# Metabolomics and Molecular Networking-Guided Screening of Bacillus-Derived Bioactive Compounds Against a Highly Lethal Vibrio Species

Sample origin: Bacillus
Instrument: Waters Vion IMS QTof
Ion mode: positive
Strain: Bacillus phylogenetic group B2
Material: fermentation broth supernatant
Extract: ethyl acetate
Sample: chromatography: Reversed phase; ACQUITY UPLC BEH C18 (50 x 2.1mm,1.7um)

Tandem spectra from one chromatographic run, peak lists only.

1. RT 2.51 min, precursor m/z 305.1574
    305.1575 (rel. 100)

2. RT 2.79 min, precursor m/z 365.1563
    349.1834 (rel. 100)
    349.3545 (rel. 1)

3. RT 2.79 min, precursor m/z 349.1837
    349.1834 (rel. 100)
    349.3545 (rel. 1)

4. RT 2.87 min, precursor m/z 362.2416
    362.2417 (rel. 100)

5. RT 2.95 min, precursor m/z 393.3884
    393.2102 (rel. 100)
    393.3916 (rel. 2)
    393.1720 (rel. 1)
    393.1600 (rel. 1)

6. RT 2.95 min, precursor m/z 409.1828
    393.2102 (rel. 100)
    393.3916 (rel. 2)
    393.1720 (rel. 1)

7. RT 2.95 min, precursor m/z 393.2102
    393.2102 (rel. 100)
    393.3916 (rel. 2)
    393.1720 (rel. 1)
    393.1600 (rel. 1)

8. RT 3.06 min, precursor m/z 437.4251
    437.2365 (rel. 100)
    437.4270 (rel. 2)
    437.1935 (rel. 1)
    437.3605 (rel. 1)

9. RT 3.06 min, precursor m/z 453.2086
    437.2365 (rel. 100)
    437.4270 (rel. 2)
    437.1935 (rel. 1)

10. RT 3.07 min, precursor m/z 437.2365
    437.2365 (rel. 100)
    437.4270 (rel. 2)
    437.1935 (rel. 1)
    437.3605 (rel. 1)

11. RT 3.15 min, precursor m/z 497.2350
    481.2627 (rel. 100)
    481.4617 (rel. 2)

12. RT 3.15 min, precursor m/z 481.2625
    481.2627 (rel. 100)
    481.4617 (rel. 2)
    481.2147 (rel. 1)
    481.3922 (rel. 1)
    481.6773 (rel. 1)
    481.5242 (rel. 1)

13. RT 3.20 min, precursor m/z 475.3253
    475.3256 (rel. 100)
    453.3435 (rel. 2)
    322.2490 (rel. 2)
    209.1658 (rel. 2)
    435.3336 (rel. 2)

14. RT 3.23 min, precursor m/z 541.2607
    525.2890 (rel. 100)
    525.4976 (rel. 2)
    541.2615 (rel. 2)
    525.2394 (rel. 1)

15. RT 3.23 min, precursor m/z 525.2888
    525.2890 (rel. 100)
    525.4976 (rel. 2)
    525.2394 (rel. 1)
    525.7222 (rel. 1)
    525.4244 (rel. 1)
    525.6379 (rel. 1)

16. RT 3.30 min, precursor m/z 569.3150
    569.3153 (rel. 100)
    569.5328 (rel. 2)
    569.6790 (rel. 1)
    569.7664 (rel. 1)
    569.4566 (rel. 1)

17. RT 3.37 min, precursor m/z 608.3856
    588.4103 (rel. 100)
    566.4290 (rel. 14)
    548.4176 (rel. 9)
    435.3334 (rel. 4)
    322.2499 (rel. 3)
    604.3785 (rel. 1)
    453.3451 (rel. 1)
    588.6327 (rel. 1)

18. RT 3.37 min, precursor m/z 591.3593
    588.4103 (rel. 100)
    566.4290 (rel. 14)
    548.4176 (rel. 9)
    435.3334 (rel. 4)
    322.2499 (rel. 3)
    453.3451 (rel. 1)
    588.6327 (rel. 1)

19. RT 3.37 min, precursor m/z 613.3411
    613.3417 (rel. 100)
    588.4103 (rel. 40)
    566.4290 (rel. 6)
    548.4176 (rel. 3)
    435.3334 (rel. 2)
    322.2499 (rel. 1)
    604.3785 (rel. 1)
    209.1648 (rel. 1)

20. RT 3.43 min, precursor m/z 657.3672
    657.3676 (rel. 100)
    657.6031 (rel. 1)

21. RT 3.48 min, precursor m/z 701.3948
    701.3947 (rel. 100)

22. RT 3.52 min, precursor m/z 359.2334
    247.1127 (rel. 100)
    265.1230 (rel. 92)
    342.1857 (rel. 91)
    228.1564 (rel. 70)

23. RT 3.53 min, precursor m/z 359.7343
    247.1127 (rel. 100)
    265.1230 (rel. 92)
    342.1857 (rel. 91)
    228.1564 (rel. 70)

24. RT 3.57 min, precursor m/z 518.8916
    322.2511 (rel. 100)
    452.3613 (rel. 71)

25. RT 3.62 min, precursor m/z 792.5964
    792.5968 (rel. 100)
    774.5867 (rel. 28)
    661.5020 (rel. 5)
    679.5150 (rel. 5)
    435.3343 (rel. 2)
    548.4207 (rel. 1)
    322.2499 (rel. 1)

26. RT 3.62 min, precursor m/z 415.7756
    228.1569 (rel. 100)
    360.1961 (rel. 92)
    378.2111 (rel. 79)
    415.7759 (rel. 77)
    265.1222 (rel. 74)
    344.2227 (rel. 56)
    237.1441 (rel. 50)
    293.6855 (rel. 46)
    342.1865 (rel. 46)
    247.1121 (rel. 36)
    377.2224 (rel. 35)
    264.1407 (rel. 31)
    406.7684 (rel. 28)
    350.2308 (rel. 26)

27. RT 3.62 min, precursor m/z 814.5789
    814.5795 (rel. 100)
    792.5968 (rel. 19)
    774.5867 (rel. 5)
    661.5020 (rel. 1)
    679.5150 (rel. 1)

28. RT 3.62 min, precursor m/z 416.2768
    228.1569 (rel. 100)
    360.1961 (rel. 92)
    378.2111 (rel. 79)
    265.1222 (rel. 74)
    344.2227 (rel. 56)
    237.1441 (rel. 50)
    293.6855 (rel. 46)
    342.1865 (rel. 46)
    247.1121 (rel. 36)
    377.2224 (rel. 35)
    416.2765 (rel. 34)
    264.1407 (rel. 31)
    406.7684 (rel. 28)
    350.2308 (rel. 26)

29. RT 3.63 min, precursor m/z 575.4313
    418.7835 (rel. 100)
    566.4302 (rel. 72)
    419.2840 (rel. 53)
    341.2454 (rel. 52)
    565.4417 (rel. 45)
    529.8820 (rel. 40)

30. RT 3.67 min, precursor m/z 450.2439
    450.2446 (rel. 100)
